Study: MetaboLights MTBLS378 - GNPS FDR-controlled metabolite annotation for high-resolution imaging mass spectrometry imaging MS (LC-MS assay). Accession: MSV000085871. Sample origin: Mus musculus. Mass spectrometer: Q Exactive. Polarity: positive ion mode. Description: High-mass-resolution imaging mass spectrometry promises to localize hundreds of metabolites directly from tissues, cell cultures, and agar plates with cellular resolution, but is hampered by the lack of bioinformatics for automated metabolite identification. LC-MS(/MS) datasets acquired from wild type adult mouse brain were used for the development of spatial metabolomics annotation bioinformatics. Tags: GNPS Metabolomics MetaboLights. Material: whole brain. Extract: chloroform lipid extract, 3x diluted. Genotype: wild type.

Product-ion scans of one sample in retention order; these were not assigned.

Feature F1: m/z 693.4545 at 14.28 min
x <- c(71.010, 102.041, 184.073, 203.837, 399.414, 437.225, 505.347, 578.522, 693.455)
abundance <- c(14, 1, 13, 1, 1, 1, 4, 10, 100)

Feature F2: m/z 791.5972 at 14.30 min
x <- c(184.073, 185.078, 406.299, 407.294, 408.298, 773.591)
abundance <- c(24, 1, 4, 100, 6, 23)

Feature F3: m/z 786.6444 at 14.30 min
x <- c(81.070, 83.086, 85.102, 95.086, 97.102, 109.102, 111.117, 123.117, 137.132, 184.073, 249.256, 267.268, 385.311, 429.319, 751.609)
abundance <- c(2, 2, 2, 3, 3, 2, 1, 2, 2, 100, 2, 15, 2, 2, 24)

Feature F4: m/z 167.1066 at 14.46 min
x <- c(82.990, 84.960, 149.023)
abundance <- c(100, 9, 23)

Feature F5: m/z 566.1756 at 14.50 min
x <- c(73.046, 78.948, 113.101, 176.985, 184.073, 299.062, 355.794, 357.440, 441.105, 455.284, 481.818, 526.032)
abundance <- c(10, 7, 6, 7, 100, 11, 7, 6, 9, 7, 11, 8)

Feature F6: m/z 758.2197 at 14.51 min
x <- c(71.075, 71.079, 73.067, 167.056, 184.073, 232.808, 239.095, 281.051, 299.062, 340.123, 355.070, 359.028, 415.037, 429.089, 448.394, 503.106)
abundance <- c(18, 36, 5, 5, 100, 5, 5, 5, 50, 5, 6, 17, 16, 17, 4, 18)

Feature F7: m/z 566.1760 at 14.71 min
x <- c(75.961, 104.107, 184.073, 223.064, 306.765, 318.922, 481.814, 548.405)
abundance <- c(4, 42, 100, 8, 7, 5, 8, 6)

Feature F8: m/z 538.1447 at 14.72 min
x <- c(91.058, 167.056, 223.064, 225.043, 281.051, 297.083, 299.062, 359.029, 400.984, 415.037, 418.995, 489.056, 503.108, 521.117)
abundance <- c(1, 1, 100, 2, 11, 16, 72, 1, 2, 3, 5, 1, 15, 1)

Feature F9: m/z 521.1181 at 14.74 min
x <- c(91.058, 149.045, 167.055, 207.032, 223.064, 225.043, 239.095, 281.051, 297.082, 299.062, 359.029, 400.985, 415.037, 418.995, 503.107)
abundance <- c(2, 2, 4, 1, 100, 6, 2, 12, 7, 79, 3, 1, 6, 5, 7)

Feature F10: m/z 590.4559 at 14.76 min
x <- c(80.107, 163.103, 184.073, 185.920, 264.264, 338.301, 377.240, 415.336, 527.388, 546.005, 587.043)
abundance <- c(3, 4, 8, 4, 4, 5, 4, 100, 29, 5, 5)

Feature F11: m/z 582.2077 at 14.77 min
x <- c(149.046, 153.854, 167.056, 184.074, 223.064, 239.096, 247.057, 281.053, 299.062, 355.071, 371.102, 415.038, 446.754, 503.109, 505.105, 547.118)
abundance <- c(7, 6, 9, 41, 27, 6, 6, 9, 100, 65, 40, 35, 7, 22, 7, 8)

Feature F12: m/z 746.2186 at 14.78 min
x <- c(59.061, 72.092, 72.096, 167.055, 184.074, 223.064, 267.071, 297.083, 299.062, 322.082, 323.079, 355.070, 355.111, 356.072, 359.028, 371.102, 373.082, 397.098, 429.089, 439.901, 445.122, 603.531)
abundance <- c(5, 5, 6, 5, 55, 44, 4, 13, 21, 5, 74, 100, 4, 5, 21, 72, 4, 34, 35, 3, 11, 15)

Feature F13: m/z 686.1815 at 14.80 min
x <- c(91.058, 151.023, 167.056, 184.073, 223.065, 224.065, 225.044, 239.096, 299.061, 300.064, 330.995, 355.070, 356.071, 357.068, 359.027, 360.030, 371.101, 372.104, 429.089, 430.089, 431.085, 522.767)
abundance <- c(22, 6, 10, 69, 67, 29, 12, 11, 9, 13, 8, 100, 85, 12, 59, 45, 35, 24, 43, 87, 44, 8)

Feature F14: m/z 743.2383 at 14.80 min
x <- c(59.061, 106.899, 184.073, 586.341, 674.342, 686.676, 723.753, 723.870)
abundance <- c(100, 3, 44, 4, 4, 5, 5, 5)

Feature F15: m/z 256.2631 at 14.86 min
x <- c(60.045, 65.922, 85.029, 89.043, 127.961, 163.061, 221.085, 239.150, 256.263)
abundance <- c(8, 6, 10, 5, 6, 7, 7, 11, 100)

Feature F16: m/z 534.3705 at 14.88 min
x <- c(223.063, 224.064, 240.951, 284.030, 377.187, 407.991, 433.250, 489.313, 534.370)
abundance <- c(11, 7, 2, 2, 15, 2, 53, 100, 2)

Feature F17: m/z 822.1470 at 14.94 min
x <- c(71.027, 71.032, 72.063, 81.087, 87.062, 91.058, 112.000, 126.086, 132.978, 149.045, 167.056, 184.073, 185.078, 254.893, 361.782, 594.937, 608.986, 612.944, 683.008, 723.726, 784.741)
abundance <- c(9, 7, 1, 1, 1, 9, 1, 1, 1, 5, 7, 100, 6, 1, 1, 26, 10, 5, 14, 2, 2)

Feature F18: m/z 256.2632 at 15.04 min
x <- c(60.045, 127.961, 145.050, 221.084, 239.149, 256.264)
abundance <- c(12, 6, 8, 27, 8, 100)

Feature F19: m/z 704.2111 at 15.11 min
x <- c(98.092, 184.073, 223.064, 267.946, 315.693, 355.070, 356.068, 357.068, 359.030, 361.022, 371.101, 373.102, 430.081, 431.086, 445.119, 491.055, 572.095, 621.867, 647.937)
abundance <- c(3, 100, 7, 4, 4, 26, 7, 32, 4, 4, 5, 6, 4, 21, 5, 8, 4, 6, 5)

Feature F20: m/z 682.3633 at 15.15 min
x <- c(58.015, 68.975, 143.843, 167.013, 184.073, 301.758, 493.388, 581.243, 637.308)
abundance <- c(6, 5, 7, 7, 68, 7, 13, 14, 100)

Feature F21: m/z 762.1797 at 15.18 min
x <- c(73.048, 91.058, 149.045, 167.055, 184.073, 185.077, 221.084, 225.043, 239.095, 299.061, 355.070, 415.036, 418.994, 460.953, 475.003, 478.963, 489.055, 534.970, 549.023, 552.979, 577.519, 623.041)
abundance <- c(7, 17, 20, 44, 100, 13, 19, 9, 51, 16, 18, 17, 20, 20, 7, 8, 14, 60, 19, 9, 9, 26)

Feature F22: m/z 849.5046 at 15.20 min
x <- c(67.055, 70.999, 79.055, 81.071, 91.055, 93.070, 95.086, 105.070, 107.086, 119.086, 129.055, 133.101, 135.116, 145.102, 147.117, 155.011, 159.118, 171.117, 184.073, 293.227, 311.238, 385.274)
abundance <- c(1, 10, 2, 2, 2, 2, 3, 2, 2, 1, 4, 2, 1, 2, 1, 1, 1, 2, 30, 5, 5, 100)

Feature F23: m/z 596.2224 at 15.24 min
x <- c(56.944, 149.046, 167.056, 182.988, 184.074, 221.085, 223.064, 239.095, 281.051, 297.082, 299.061, 299.094, 355.070, 359.031, 371.101, 415.037, 429.091, 503.108)
abundance <- c(2, 2, 12, 2, 9, 3, 13, 7, 17, 5, 100, 4, 22, 14, 23, 29, 2, 27)

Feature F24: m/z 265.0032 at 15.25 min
x <- c(71.988, 73.916, 94.917, 129.077, 255.976, 256.003, 265.003)
abundance <- c(27, 6, 6, 6, 10, 78, 100)

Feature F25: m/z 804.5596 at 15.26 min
x <- c(71.880, 184.073, 185.077, 197.831, 219.174, 220.178, 221.181, 222.184, 225.835, 396.925, 558.106, 571.523, 688.338, 723.788, 768.461, 776.919, 786.682)
abundance <- c(13, 100, 3, 3, 37, 65, 27, 3, 3, 3, 3, 3, 3, 4, 9, 3, 4)

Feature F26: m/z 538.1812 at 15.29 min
x <- c(67.046, 71.907, 142.027, 159.996, 184.074, 223.063, 281.053, 297.084, 299.062, 300.062, 301.060, 355.071, 359.029, 371.102, 417.037, 429.089, 505.107)
abundance <- c(6, 41, 6, 5, 13, 100, 7, 33, 74, 8, 27, 98, 31, 37, 10, 37, 14)

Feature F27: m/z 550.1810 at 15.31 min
x <- c(56.979, 70.978, 77.873, 87.045, 142.948, 184.073, 223.066, 237.079, 281.051, 293.088, 297.083, 299.064, 406.212, 416.248, 449.275, 505.334)
abundance <- c(6, 100, 6, 17, 12, 16, 12, 9, 9, 66, 33, 15, 17, 11, 11, 48)

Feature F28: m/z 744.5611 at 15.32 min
x <- c(53.064, 57.958, 71.094, 71.098, 172.182, 184.073, 350.733, 723.722, 731.824)
abundance <- c(5, 5, 22, 60, 6, 100, 7, 12, 8)

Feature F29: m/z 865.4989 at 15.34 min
x <- c(87.009, 100.965, 103.032, 120.967, 184.073, 185.078, 270.301, 361.273, 383.258, 384.260, 385.272, 389.306, 407.256, 408.260, 481.233, 482.236, 505.232, 506.236, 550.511, 589.939, 591.918, 723.644)
abundance <- c(2, 2, 2, 4, 100, 4, 3, 4, 6, 5, 3, 3, 10, 12, 56, 50, 56, 58, 3, 3, 3, 3)

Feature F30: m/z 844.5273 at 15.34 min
x <- c(67.055, 71.026, 71.030, 81.070, 86.088, 101.982, 107.086, 119.086, 129.055, 133.101, 184.073, 185.078, 203.180, 227.179, 269.226, 361.273, 362.279, 385.273, 386.277, 416.458, 723.787)
abundance <- c(2, 4, 25, 2, 2, 2, 3, 5, 4, 2, 100, 2, 4, 2, 3, 32, 32, 40, 44, 2, 2)

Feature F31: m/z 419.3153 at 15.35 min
x <- c(57.071, 71.086, 85.102, 127.149, 133.930, 149.023, 241.125, 254.286, 374.654)
abundance <- c(26, 100, 80, 7, 6, 51, 6, 8, 6)

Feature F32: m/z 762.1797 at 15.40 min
x <- c(73.048, 91.058, 149.045, 167.056, 184.073, 185.077, 186.078, 221.085, 239.096, 299.062, 315.691, 355.070, 415.034, 418.995, 460.952, 478.958, 489.054, 534.970, 549.022, 552.980, 577.519, 623.038)
abundance <- c(2, 5, 6, 9, 100, 14, 2, 5, 12, 4, 1, 5, 2, 5, 5, 1, 2, 16, 5, 2, 9, 5)

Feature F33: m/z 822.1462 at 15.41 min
x <- c(73.047, 91.058, 104.108, 149.045, 167.055, 184.073, 185.077, 221.085, 239.096, 299.062, 309.123, 355.071, 418.996, 460.952, 475.003, 478.959, 594.937, 608.988, 612.942, 668.951, 683.008, 723.866)
abundance <- c(3, 10, 2, 8, 16, 100, 5, 6, 8, 7, 1, 2, 2, 2, 5, 2, 27, 13, 5, 2, 16, 2)

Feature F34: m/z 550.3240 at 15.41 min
x <- c(142.948, 165.091, 239.095, 322.956, 339.759, 369.118, 406.210, 429.369, 447.849, 449.226, 505.291, 550.324)
abundance <- c(5, 100, 3, 2, 2, 2, 3, 11, 2, 3, 3, 76)

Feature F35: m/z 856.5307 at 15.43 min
x <- c(67.011, 81.070, 86.097, 95.086, 104.107, 107.050, 117.071, 119.086, 142.026, 145.101, 172.003, 184.073, 185.077, 272.137, 273.046, 310.311, 341.305, 425.326, 445.415, 465.358, 663.495, 671.563)
abundance <- c(2, 3, 3, 2, 2, 3, 2, 2, 5, 2, 2, 100, 4, 2, 2, 3, 39, 10, 3, 2, 4, 3)

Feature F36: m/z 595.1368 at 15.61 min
x <- c(55.016, 96.954, 184.073, 210.759, 223.064, 281.051, 297.083, 299.062, 355.070, 373.080, 380.179, 465.463)
abundance <- c(2, 2, 13, 2, 25, 13, 25, 100, 63, 2, 2, 2)

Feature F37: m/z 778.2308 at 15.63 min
x <- c(71.921, 167.055, 184.073, 223.064, 239.095, 299.058, 300.064, 301.060, 355.069, 356.070, 357.069, 359.030, 360.029, 361.027, 371.100, 372.102, 373.100, 417.034, 429.089, 430.089, 431.087, 447.120)
abundance <- c(15, 4, 100, 13, 4, 22, 9, 10, 49, 29, 41, 15, 4, 10, 24, 5, 22, 4, 18, 14, 26, 5)

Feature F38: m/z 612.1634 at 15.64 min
x <- c(73.047, 91.058, 149.045, 167.055, 207.033, 223.064, 225.043, 239.094, 281.051, 297.082, 299.062, 355.070, 357.068, 359.027, 371.101, 373.080, 400.984, 418.994, 475.003, 489.054, 493.013)
abundance <- c(3, 10, 5, 10, 1, 56, 2, 2, 14, 62, 88, 100, 1, 2, 16, 6, 1, 3, 12, 1, 2)

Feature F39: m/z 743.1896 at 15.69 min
x <- c(91.058, 149.045, 167.055, 184.074, 225.044, 239.095, 240.097, 281.054, 299.062, 300.063, 301.060, 355.070, 357.068, 359.028, 360.027, 361.025, 415.037, 416.036, 417.035, 429.089, 431.088, 505.109)
abundance <- c(24, 15, 34, 33, 15, 29, 7, 15, 100, 43, 53, 13, 14, 42, 26, 28, 14, 12, 29, 15, 23, 6)

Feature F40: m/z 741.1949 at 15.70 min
x <- c(73.048, 91.058, 149.045, 167.056, 184.074, 221.084, 225.043, 239.095, 281.051, 285.010, 295.105, 299.062, 341.016, 344.976, 355.070, 359.028, 373.081, 415.037, 429.089, 475.000, 503.105)
abundance <- c(4, 11, 15, 26, 6, 9, 10, 23, 16, 3, 2, 100, 6, 7, 24, 49, 1, 36, 17, 3, 5)

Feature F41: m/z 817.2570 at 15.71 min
x <- c(59.061, 147.154, 184.073, 185.077, 449.316, 457.234, 656.699)
abundance <- c(100, 2, 62, 3, 2, 3, 2)

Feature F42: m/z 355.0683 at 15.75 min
x <- c(73.048, 91.058, 184.121, 285.011, 351.127, 355.070)
abundance <- c(6, 21, 3, 19, 3, 100)

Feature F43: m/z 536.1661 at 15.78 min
x <- c(54.946, 67.067, 87.995, 89.061, 101.961, 149.045, 167.057, 239.098, 281.052, 299.062, 299.094, 359.028, 415.037, 503.104)
abundance <- c(3, 3, 3, 3, 3, 7, 6, 4, 16, 100, 5, 8, 23, 14)

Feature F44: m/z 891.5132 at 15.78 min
x <- c(120.967, 148.896, 184.073, 215.982, 270.074, 309.266, 311.388, 387.286, 407.255, 409.273, 505.232, 507.248, 723.794, 723.910, 891.511)
abundance <- c(3, 4, 100, 4, 4, 3, 4, 4, 6, 6, 72, 60, 6, 7, 7)

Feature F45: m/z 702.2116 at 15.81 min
x <- c(50.000, 53.996, 77.091, 89.060, 102.011, 133.086, 149.840, 156.016, 167.055, 184.073, 223.064, 274.127, 299.061, 355.070, 359.028, 371.101, 429.088, 445.121, 604.539)
abundance <- c(5, 5, 5, 6, 5, 9, 5, 6, 7, 85, 31, 6, 11, 88, 25, 49, 33, 11, 100)

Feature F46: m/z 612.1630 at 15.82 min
x <- c(145.122, 174.995, 184.074, 188.165, 223.063, 239.094, 281.051, 297.082, 299.062, 300.062, 301.062, 355.070, 356.070, 357.067, 371.102, 373.081, 418.995, 442.242, 488.763, 489.056, 505.100, 545.871)
abundance <- c(2, 2, 3, 1, 61, 2, 13, 47, 78, 2, 2, 100, 3, 14, 17, 7, 2, 2, 2, 6, 2, 2)

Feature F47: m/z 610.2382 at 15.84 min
x <- c(91.058, 149.045, 155.874, 167.056, 221.085, 223.064, 239.095, 281.051, 297.083, 299.062, 326.966, 341.019, 344.978, 355.070, 359.028, 371.101, 373.081, 415.037, 429.089, 503.107, 519.142, 572.306)
abundance <- c(5, 8, 1, 12, 5, 12, 15, 11, 7, 100, 1, 2, 2, 62, 12, 20, 1, 32, 2, 18, 2, 3)

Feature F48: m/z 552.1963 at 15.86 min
x <- c(57.071, 83.086, 184.074, 219.884, 223.065, 239.096, 251.186, 297.084, 299.061, 349.749, 355.070, 359.029, 371.099, 390.929, 429.087, 454.984, 486.220)
abundance <- c(5, 6, 13, 6, 28, 14, 9, 7, 18, 7, 100, 8, 57, 6, 12, 7, 7)

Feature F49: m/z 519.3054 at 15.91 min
x <- c(115.152, 149.045, 167.056, 223.065, 263.744, 281.052, 299.062, 344.978, 359.030, 407.181, 415.036, 463.243, 519.306)
abundance <- c(2, 3, 9, 2, 2, 3, 40, 3, 7, 100, 9, 81, 15)

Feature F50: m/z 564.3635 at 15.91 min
x <- c(52.896, 69.963, 70.036, 71.058, 71.063, 74.885, 125.840, 176.052, 260.032, 407.183, 463.242, 519.304)
abundance <- c(5, 5, 4, 43, 17, 5, 6, 5, 7, 22, 100, 88)

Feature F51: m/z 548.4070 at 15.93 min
x <- c(72.060, 107.049, 149.060, 167.070, 176.056, 223.063, 299.062, 367.338, 376.391, 385.345, 394.403, 419.352, 423.467, 444.751, 530.395, 544.013, 548.406)
abundance <- c(24, 35, 83, 39, 10, 7, 34, 25, 7, 8, 11, 51, 6, 6, 26, 6, 100)

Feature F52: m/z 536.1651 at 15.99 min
x <- c(63.959, 64.063, 149.045, 167.056, 172.856, 239.096, 281.052, 299.062, 359.027, 415.036, 503.108)
abundance <- c(3, 3, 7, 17, 4, 7, 16, 100, 8, 37, 23)

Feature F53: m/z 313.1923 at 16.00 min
x <- c(57.070, 59.904, 62.947, 99.012, 125.042, 159.021, 215.083)
abundance <- c(5, 6, 5, 6, 6, 11, 100)

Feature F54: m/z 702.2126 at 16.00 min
x <- c(71.909, 80.003, 130.174, 184.073, 223.064, 239.094, 297.083, 340.293, 355.070, 359.030, 371.102, 412.991, 429.090, 479.220, 604.539)
abundance <- c(23, 4, 5, 100, 24, 5, 8, 6, 65, 9, 39, 6, 28, 6, 76)

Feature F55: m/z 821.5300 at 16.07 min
x <- c(74.026, 107.866, 184.073, 185.076, 193.156, 325.873, 339.289, 385.273, 411.952, 644.059, 654.609, 723.761)
abundance <- c(1, 2, 81, 7, 2, 2, 100, 51, 3, 2, 2, 3)

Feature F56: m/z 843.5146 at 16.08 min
x <- c(67.963, 86.097, 120.967, 180.816, 184.073, 185.077, 339.291, 407.253, 408.262, 447.315, 459.249, 460.249, 460.489, 505.231, 506.235)
abundance <- c(2, 2, 3, 2, 100, 4, 3, 4, 4, 2, 15, 15, 2, 27, 33)

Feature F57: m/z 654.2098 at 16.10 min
x <- c(68.007, 105.943, 184.074, 190.067, 223.065, 225.043, 227.022, 249.079, 263.254, 267.091, 299.062, 323.098, 355.070, 359.027, 371.101, 373.081, 397.118, 429.091, 467.068, 574.297, 581.242, 637.306)
abundance <- c(1, 2, 3, 1, 3, 12, 2, 100, 1, 2, 9, 27, 29, 1, 20, 2, 7, 2, 1, 2, 19, 43)

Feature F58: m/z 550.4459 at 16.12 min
x <- c(57.071, 65.915, 142.948, 165.128, 184.074, 193.123, 221.119, 239.097, 249.186, 267.197, 277.181, 295.101, 295.190, 449.000, 542.422)
abundance <- c(11, 4, 24, 10, 6, 7, 6, 11, 11, 35, 33, 7, 100, 6, 7)

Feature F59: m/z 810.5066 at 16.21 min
x <- c(56.961, 67.055, 81.071, 95.086, 107.086, 109.102, 117.071, 121.102, 123.851, 131.086, 133.102, 159.117, 184.074, 201.164, 212.795, 213.165, 354.274, 385.274, 625.508, 669.488)
abundance <- c(2, 2, 3, 3, 3, 2, 2, 3, 2, 4, 3, 3, 47, 7, 2, 2, 2, 33, 8, 100)

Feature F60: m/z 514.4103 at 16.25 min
x <- c(57.071, 71.072, 71.076, 71.086, 79.035, 85.102, 97.066, 115.039, 125.023, 171.030, 184.074, 199.097)
abundance <- c(68, 19, 17, 6, 3, 3, 7, 100, 3, 18, 5, 24)

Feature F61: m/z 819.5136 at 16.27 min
x <- c(120.967, 130.982, 154.947, 182.093, 184.073, 226.846, 239.938, 265.721, 277.215, 314.827, 340.291, 384.261, 459.246, 460.251, 481.232, 482.237, 500.941, 541.826, 549.199, 635.494, 723.887, 788.013)
abundance <- c(3, 2, 2, 2, 100, 2, 2, 2, 2, 3, 3, 3, 20, 16, 18, 27, 2, 2, 3, 2, 3, 3)

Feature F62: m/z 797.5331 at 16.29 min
x <- c(70.991, 70.994, 112.139, 157.059, 184.073, 220.144, 251.912, 339.289, 340.291, 361.274, 362.277, 618.574, 723.816)
abundance <- c(4, 23, 2, 2, 100, 2, 2, 26, 24, 9, 13, 2, 3)

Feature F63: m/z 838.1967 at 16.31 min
x <- c(91.058, 149.045, 167.056, 184.073, 221.085, 223.064, 239.095, 240.097, 299.061, 355.070, 356.071, 357.068, 359.029, 371.101, 429.088, 430.087, 431.088, 536.971, 609.988, 610.989, 625.038, 699.060)
abundance <- c(27, 20, 40, 100, 19, 15, 58, 18, 30, 85, 40, 59, 21, 18, 28, 20, 24, 26, 15, 56, 16, 19)
